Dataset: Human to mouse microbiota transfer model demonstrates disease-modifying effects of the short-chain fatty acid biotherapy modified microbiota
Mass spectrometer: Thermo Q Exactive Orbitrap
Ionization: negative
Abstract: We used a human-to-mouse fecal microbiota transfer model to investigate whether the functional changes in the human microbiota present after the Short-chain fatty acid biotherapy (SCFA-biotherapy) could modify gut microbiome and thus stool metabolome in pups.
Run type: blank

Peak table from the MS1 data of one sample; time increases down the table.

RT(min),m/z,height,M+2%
12.84,140.0351,4.4e4,-
12.85,196.9353,9.7e4,-
12.85,694.8063,8.0e4,-
12.85,463.3493,7.7e4,-
12.85,792.2416,6.6e4,-
12.85,752.0741,6.5e4,-
12.85,91.6382,5.5e4,-
12.85,602.2997,4.8e4,-
12.87,686.2772,8.0e4,-
12.87,769.7598,7.0e4,-
12.87,972.6736,6.0e4,-
12.88,118.9514,1.0e5,-
12.88,122.9838,9.6e4,-
12.88,560.3149,6.6e4,-
12.88,162.9854,5.9e4,-
12.88,228.9437,5.8e4,-
12.88,205.1596,5.6e4,-
12.88,304.9020,4.8e4,-
12.88,87.0085,4.6e4,-
12.88,453.3333,4.0e4,-
12.88,91.0219,3.8e4,-
12.90,736.7962,1.1e5,-
12.90,864.7227,1.0e5,-
12.90,663.8032,9.7e4,-
12.90,640.7836,7.9e4,-
12.90,188.9108,7.9e4,-
12.90,760.0798,7.3e4,-
12.90,144.9565,6.3e4,-
12.90,115.0014,5.6e4,-
12.90,325.9036,5.4e4,-
12.90,162.9373,5.3e4,-
12.90,119.0498,3.1e4,-
12.90,117.0554,2.9e4,-
12.91,841.7130,1.1e5,-
12.91,188.9568,9.3e4,-
12.91,711.4274,7.4e4,-
12.91,549.3170,6.6e4,-
12.91,239.1398,5.1e4,-
12.91,114.9861,3.8e4,-
12.93,124.9715,9.6e4,-
12.93,810.7224,9.5e4,-
12.93,681.4310,9.1e4,-
12.93,992.6694,6.9e4,-
12.93,927.6769,5.3e4,-
12.94,144.9871,9.0e4,-
12.94,705.7946,8.5e4,-
12.94,782.0702,8.5e4,-
12.94,666.2782,7.8e4,-
12.94,184.9849,7.2e4,-
12.94,772.2404,5.3e4,-
12.94,630.8308,5.1e4,-
12.94,485.8510,5.0e4,-
12.96,702.7853,8.0e4,-
12.96,193.0500,5.2e4,-
12.96,347.8631,5.2e4,-
12.96,708.2630,4.5e4,-
12.96,140.0715,3.6e4,-
12.98,557.8413,1.1e5,-
12.98,924.6705,6.7e4,-
12.98,443.8529,5.4e4,-
12.99,704.7585,8.7e4,-
12.99,390.8705,7.7e4,-
12.99,377.9821,6.2e4,-
12.99,453.3350,3.9e4,-
13.01,296.9071,8.9e4,-
13.01,1116.6269,6.8e4,-
13.01,188.9694,6.4e4,-
13.01,980.6579,6.1e4,-
13.01,214.8326,5.3e4,-
13.01,863.7002,4.4e4,-
13.02,811.7550,5.9e4,-
13.02,418.3558,4.4e4,-
13.02,655.7809,4.4e4,-
13.02,673.7637,4.1e4,-
13.04,652.7883,8.6e4,-
13.04,739.2584,6.5e4,-
13.04,400.8951,5.6e4,-
13.04,144.9585,5.3e4,-
13.04,125.0353,4.2e4,-
13.04,354.8914,3.9e4,-
13.04,160.9735,3.8e4,-
13.04,97.0292,3.1e4,-
13.05,614.7990,5.6e4,-
13.05,184.9399,4.9e4,-
13.05,112.0400,4.6e4,-
13.05,533.2515,3.9e4,-
13.07,247.9306,7.9e4,-
13.07,958.6736,7.8e4,-
13.07,233.1544,5.8e4,-
13.07,860.0429,5.7e4,-
13.07,129.0190,4.6e4,-
13.07,205.1597,4.3e4,-
13.07,140.0351,4.3e4,-
13.08,122.9569,6.5e4,-
13.08,141.0192,5.2e4,-
13.08,602.2998,4.7e4,-
13.08,95.9854,3.9e4,-
13.08,110.0244,3.5e4,-
13.10,727.7616,1.1e5,-
13.10,135.0306,6.8e4,-
13.10,202.9524,4.9e4,-
13.10,87.0450,4.2e4,-
13.12,368.8847,8.6e4,-
13.12,927.6776,8.4e4,-
13.12,91.0399,6.1e4,-
13.12,496.8339,5.3e4,-
13.12,154.9473,4.8e4,-
13.12,251.9198,4.6e4,-
13.12,173.0819,3.0e4,-
13.13,184.9610,1.2e5,-
13.13,747.7851,7.1e4,-
13.13,633.7941,5.8e4,-
13.13,666.7771,5.2e4,-
13.13,840.6981,4.5e4,-
13.13,160.9357,3.9e4,-
13.15,855.7188,8.0e4,-
13.15,516.8298,6.9e4,-
13.15,719.7615,5.8e4,-
13.15,676.1075,5.1e4,-
13.15,686.7728,3.9e4,-
13.16,749.7556,8.8e4,-
13.16,304.4034,6.7e4,-
13.16,711.4272,6.7e4,-
13.16,777.7373,5.9e4,-
13.16,758.0749,5.8e4,-
13.16,736.7995,4.5e4,-
13.18,817.3909,6.1e4,-
13.18,294.8906,6.1e4,-
13.18,992.6789,5.5e4,-
13.18,540.8103,5.4e4,-
13.18,760.0820,5.4e4,-
13.18,279.2169,4.2e4,-
13.18,220.1782,3.9e4,-
13.19,651.7753,1.1e5,-
13.19,694.7607,9.3e4,-
13.19,357.3852,8.3e4,-
13.19,730.0856,7.5e4,-
13.19,122.9529,6.5e4,-
13.19,224.9478,6.0e4,-
13.19,144.9546,5.6e4,-
13.19,325.9036,5.3e4,-
13.21,410.8658,9.1e4,-
13.21,184.9956,6.1e4,-
13.21,549.8164,5.7e4,-
13.21,199.1337,4.7e4,-
13.21,156.0665,4.4e4,-
13.23,144.9952,6.7e4,-
13.23,939.6912,6.6e4,-
13.23,1003.6633,6.2e4,-
13.23,504.8583,6.2e4,-
13.23,826.7258,4.9e4,-
13.23,159.0660,4.3e4,-
13.23,193.0502,3.8e4,-
13.23,190.0509,3.5e4,-
13.24,185.1054,7.4e4,-
13.24,714.8128,5.5e4,-
13.24,641.8209,4.8e4,-
13.26,398.3601,6.9e4,-
13.26,705.7936,5.4e4,-
13.26,253.1193,4.8e4,-
13.27,373.8837,6.2e4,-
13.27,313.9179,4.6e4,-
13.27,451.8765,3.9e4,-
13.29,376.8806,6.2e4,-
13.29,549.3167,5.7e4,-
13.29,534.8200,4.4e4,-
13.29,205.1598,4.2e4,-
13.29,151.0398,3.6e4,-
13.30,251.4211,6.2e4,-
13.30,864.7287,6.0e4,-
13.30,613.2950,5.2e4,-
13.30,769.7654,4.9e4,-
13.32,284.2674,6.9e4,-
13.32,463.3497,6.8e4,-
13.32,767.4114,5.5e4,-
13.33,833.7265,8.5e4,-
13.33,947.6752,6.7e4,-
13.33,719.2604,4.3e4,-
13.35,758.7537,7.8e4,-
13.35,687.4305,5.3e4,-
13.35,795.4028,4.9e4,-
13.35,744.7403,4.6e4,-
13.35,221.0819,4.2e4,-
13.37,774.7376,4.0e4,-
13.38,970.6737,7.5e4,-
13.38,863.6990,4.9e4,-
13.38,787.3955,3.9e4,-
13.38,672.7768,3.8e4,-
13.38,261.1369,3.4e4,-
13.40,799.7263,8.6e4,-
13.40,750.7512,5.4e4,-
13.40,119.0348,5.0e4,-
13.40,504.8279,4.9e4,-
13.40,789.4003,4.4e4,-
13.40,87.0450,3.5e4,-
13.41,689.4384,6.9e4,-
13.41,927.6764,5.9e4,-
13.41,87.0085,5.4e4,-
13.41,939.6896,4.7e4,-
13.41,646.7802,3.7e4,-
13.43,780.7400,7.6e4,-
13.43,905.6900,6.8e4,-
13.43,345.3783,6.5e4,-
13.43,88.0402,4.8e4,-
13.43,686.7741,4.6e4,-
13.43,836.0476,4.5e4,-
13.43,325.9037,4.2e4,-
13.43,655.2854,4.1e4,-
13.43,212.8344,4.0e4,-
13.44,674.7782,9.8e4,-
13.44,549.3179,5.0e4,-
13.44,758.0757,4.8e4,-
13.44,187.0973,4.8e4,-
13.44,580.8141,4.2e4,-
13.44,679.7590,4.2e4,-
13.44,91.0219,3.7e4,-
13.46,337.8881,8.1e4,-
13.46,778.7299,4.9e4,-
13.46,599.2925,4.2e4,-
13.46,160.9356,3.9e4,-
13.46,103.0147,3.5e4,-
13.47,100.9976,1.1e5,-
13.47,144.9633,6.1e4,-
13.47,714.7526,5.4e4,-
13.47,728.7593,4.1e4,-
13.47,190.0508,4.0e4,-
13.47,197.9382,3.8e4,-
13.47,117.0556,3.7e4,-
13.49,840.6964,6.5e4,-
13.49,842.7169,4.6e4,-
13.49,516.8299,4.0e4,-
13.49,125.0354,3.9e4,-
13.49,221.8005,3.8e4,-
13.49,199.1337,3.6e4,-
13.49,220.1786,3.5e4,-
13.49,138.0559,3.4e4,-
13.49,138.8600,3.1e4,-
13.49,701.7491,2.9e4,-
13.51,716.7537,8.3e4,-
13.51,694.7609,7.8e4,-
13.51,800.7240,6.6e4,-
13.51,345.8862,5.4e4,-
13.51,197.0452,5.3e4,-
13.51,730.0856,5.2e4,-
13.51,144.9871,4.6e4,-
13.52,602.2999,5.1e4,-
13.52,170.9967,4.9e4,-
13.52,1030.6362,3.5e4,-
13.54,858.7048,5.3e4,-
13.54,167.9316,5.0e4,-
13.54,235.1701,4.6e4,-
13.54,772.7366,4.5e4,-
13.55,818.7053,6.6e4,-
13.55,891.6848,5.1e4,-
13.55,347.8631,2.9e4,-
13.57,692.7551,3.8e4,-
13.58,390.3718,8.1e4,-
13.58,280.9042,4.5e4,-
13.58,569.3140,4.4e4,-
13.58,750.7492,4.3e4,-
13.60,757.7361,7.9e4,-
13.60,119.0500,4.1e4,-
13.60,655.2823,3.9e4,-
13.60,107.9339,3.5e4,-
13.60,135.0450,3.3e4,-
13.62,916.6800,4.3e4,-
13.62,944.6673,4.0e4,-
13.63,516.3306,9.8e4,-
13.63,732.7391,6.2e4,-
13.63,860.6927,5.1e4,-
13.65,652.7790,7.6e4,-
13.65,758.7497,6.9e4,-
13.65,504.8303,5.5e4,-
13.65,880.6935,4.4e4,-
13.65,683.7614,4.1e4,-
13.65,197.0453,3.6e4,-
13.66,357.8841,9.1e4,-
13.66,630.7862,6.0e4,-
13.66,564.7920,5.4e4,-
13.66,420.8740,4.2e4,-
13.66,936.6769,3.8e4,-
13.66,980.6585,3.7e4,-
13.68,365.3741,5.3e4,-
13.68,463.8481,5.0e4,-
13.68,608.7872,3.9e4,-
13.68,504.3247,3.8e4,-
13.69,659.7623,6.7e4,-
13.69,679.7576,5.5e4,-
13.69,752.7403,4.5e4,-
13.69,734.7339,3.9e4,-
13.69,546.3101,3.6e4,-
13.69,103.0147,3.5e4,-
13.71,178.8151,4.5e4,-
13.71,420.8652,4.4e4,-
13.71,130.0507,3.3e4,-
13.73,924.6707,8.0e4,-
13.73,221.8004,4.4e4,-
13.73,228.2047,4.2e4,-
13.73,330.9122,3.9e4,-
13.73,144.9636,3.9e4,-
13.73,87.0086,3.6e4,-
13.73,722.7484,3.6e4,-
13.74,693.7612,1.1e5,-
13.74,337.3893,9.9e4,-
13.74,375.8685,8.8e4,-
13.74,526.8307,7.9e4,-
13.74,485.8399,5.0e4,-
13.74,238.1085,3.2e4,-
13.76,618.7898,8.7e4,-
13.76,671.7717,7.3e4,-
13.76,883.7000,4.5e4,-
13.76,736.2483,3.9e4,-
13.76,376.8815,3.5e4,-
13.77,292.9114,1.2e5,-
13.77,754.7301,6.6e4,-
13.77,778.7320,5.4e4,-
13.77,143.0936,3.5e4,-
13.79,100.9790,5.6e4,-
13.79,796.7141,5.2e4,-
13.79,557.8114,4.8e4,-
13.79,443.8522,4.3e4,-
13.79,599.7901,4.1e4,-
13.79,721.7456,3.9e4,-
13.79,493.3271,3.9e4,-
13.80,100.9924,9.8e4,-
13.80,304.9022,6.9e4,-
13.80,481.8390,6.5e4,-
13.80,743.7349,5.6e4,-
13.80,292.3968,5.2e4,-
13.80,880.6890,4.2e4,-
13.80,128.0716,4.0e4,-
13.80,646.7768,3.8e4,-
13.80,702.7479,3.7e4,-
13.80,396.8600,3.7e4,-
13.80,151.0398,3.1e4,-
13.82,628.7691,6.9e4,-
13.82,221.0818,3.8e4,-
13.82,399.3698,3.8e4,-
13.82,591.8024,3.0e4,-
13.84,626.7750,7.1e4,-
13.84,251.9196,6.5e4,-
13.84,838.7038,3.9e4,-
13.84,140.0716,3.4e4,-
13.84,558.8130,2.9e4,-
13.87,451.8498,6.9e4,-
13.87,419.8668,4.9e4,-
13.87,140.0352,3.9e4,-
13.87,202.0720,3.5e4,-
13.87,160.9357,3.2e4,-
13.88,587.7981,7.8e4,-
13.88,766.7319,4.3e4,-
13.90,534.8152,7.2e4,-
13.90,716.7591,4.3e4,-
13.90,524.3195,3.1e4,-
13.91,598.7911,1.1e5,-
13.91,531.8072,6.9e4,-
13.91,573.7923,6.9e4,-
13.91,407.8576,5.5e4,-
13.91,734.7336,5.3e4,-
13.91,902.6790,4.2e4,-
13.91,722.7435,3.4e4,-
13.93,712.7422,7.2e4,-
13.93,860.6932,4.2e4,-
13.93,599.2901,3.7e4,-
13.95,304.4032,8.9e4,-
13.95,740.7273,5.3e4,-
13.95,774.7240,5.2e4,-
13.95,858.6989,5.2e4,-
13.96,398.8695,9.3e4,-
13.96,312.3926,4.2e4,-
13.98,345.8886,9.5e4,-
13.98,648.7642,8.4e4,-
13.98,557.8116,4.9e4,-
13.98,325.8908,4.3e4,-
13.98,610.7923,4.2e4,-
13.98,535.8109,3.9e4,-
13.98,110.0246,3.3e4,-
13.98,111.0198,2.9e4,-
13.99,524.8299,1.0e5,-
13.99,562.7950,1.0e5,-
13.99,565.8027,9.4e4,-
13.99,690.7511,7.6e4,-
13.99,223.7980,5.5e4,-
13.99,440.3447,4.5e4,-
13.99,588.7945,3.8e4,-
13.99,721.7410,3.7e4,-
13.99,502.8216,3.7e4,-
13.99,190.9188,3.1e4,-
13.99,323.8987,3.0e4,-
14.01,520.8099,9.6e4,-
14.01,522.8053,7.2e4,-
14.01,637.7695,5.2e4,-
14.01,646.7691,4.6e4,-
14.01,458.8577,4.5e4,-
14.01,354.8920,4.1e4,-
14.01,676.7487,3.9e4,-
14.01,768.7247,3.5e4,-
14.01,127.0399,3.2e4,-
14.01,435.8431,2.9e4,-
14.02,752.7350,4.1e4,-
